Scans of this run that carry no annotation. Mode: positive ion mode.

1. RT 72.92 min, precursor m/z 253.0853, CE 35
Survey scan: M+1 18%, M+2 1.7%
109.0500, 43
130.0717, 87
141.0693, 40
142.1688, 54
150.9116, 578
152.0267, 1000
152.9123, 365
177.0444, 68
180.0633, 91
181.0556, 53
182.9133, 122
186.9177, 90
191.1108, 39
197.2166, 111
197.9795, 86
199.0685, 52
218.9400, 38
225.2134, 52
226.2294, 169
227.0874, 134
228.1742, 40
239.1277, 211

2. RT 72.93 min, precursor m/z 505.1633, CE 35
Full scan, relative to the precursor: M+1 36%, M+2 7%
253.2041, 521
254.1797, 1000
255.2377, 217
269.1150, 55
309.3492, 210
347.3163, 111
354.9928, 63
417.1358, 83
434.1613, 61
447.3686, 96
488.4102, 85

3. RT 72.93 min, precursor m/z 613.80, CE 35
253.0330, 1000
361.9083, 206
504.3968, 877
536.3730, 433

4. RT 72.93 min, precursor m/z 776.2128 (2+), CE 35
491.6173, 55
502.4349, 94
506.8781, 81
524.2596, 360
643.2687, 120
650.8785, 192
655.0475, 203
684.9701, 74
692.4965, 117
740.2314, 139
759.1153, 1000
1348.8333, 69

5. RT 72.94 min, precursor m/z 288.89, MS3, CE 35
110.9496, 110
127.1333, 172
145.0182, 398
163.1552, 146
191.1717, 388
211.1893, 200
252.8460, 1000
259.2453, 217
260.9358, 346
270.3128, 301
271.0461, 351

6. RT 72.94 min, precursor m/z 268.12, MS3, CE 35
212.1210, 1000
252.0955, 115

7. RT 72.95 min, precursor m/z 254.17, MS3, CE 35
123.0070, 149
129.9962, 118
146.9187, 215
151.2820, 1000
152.0624, 906
155.8553, 33
167.0688, 111
168.9702, 77
170.1553, 24
186.3185, 193
198.0630, 303
208.2537, 174
225.2057, 122
239.0179, 347

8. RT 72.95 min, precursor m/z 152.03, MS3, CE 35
95.9646, 862
124.1021, 1000

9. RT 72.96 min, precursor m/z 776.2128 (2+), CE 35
365.1768, 1000
460.9771, 220
486.7904, 222
614.0884, 505
615.2621, 318
616.1202, 177
668.4566, 186
685.6388, 728
704.9863, 237
732.3961, 127
1510.9690, 90
1538.9656, 91

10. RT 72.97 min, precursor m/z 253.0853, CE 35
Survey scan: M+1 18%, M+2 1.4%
103.9820, 22
105.9591, 28
129.8232, 104
130.8270, 22
150.9629, 987
151.9444, 1000
153.0113, 273
154.1547, 25
168.1710, 59
169.1591, 20
170.1558, 27
180.0895, 64
184.1215, 25
186.2140, 123
198.1607, 78
211.1038, 36
212.1460, 43
226.1441, 198
237.1065, 50
239.0167, 254
240.1668, 73

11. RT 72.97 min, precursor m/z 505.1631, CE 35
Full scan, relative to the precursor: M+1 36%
169.0142, 91
173.8848, 63
253.1805, 403
254.1219, 1000
254.8808, 37
345.2032, 163
350.1689, 27
366.8098, 300
384.1051, 38
398.8866, 125
403.1820, 31
408.3629, 71
410.6952, 107
417.1959, 46
454.0363, 92
460.8351, 182
465.8357, 84
466.8094, 75
470.4501, 31
480.0656, 31
489.3994, 573

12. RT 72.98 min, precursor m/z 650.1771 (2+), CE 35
398.2083, 41
524.0845, 1000

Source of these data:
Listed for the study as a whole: food metagenome, blank sample
MS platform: LTQ-FT (Thermo Fisher Scientific)
Run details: organism: food metagenome; food: Honey
Title: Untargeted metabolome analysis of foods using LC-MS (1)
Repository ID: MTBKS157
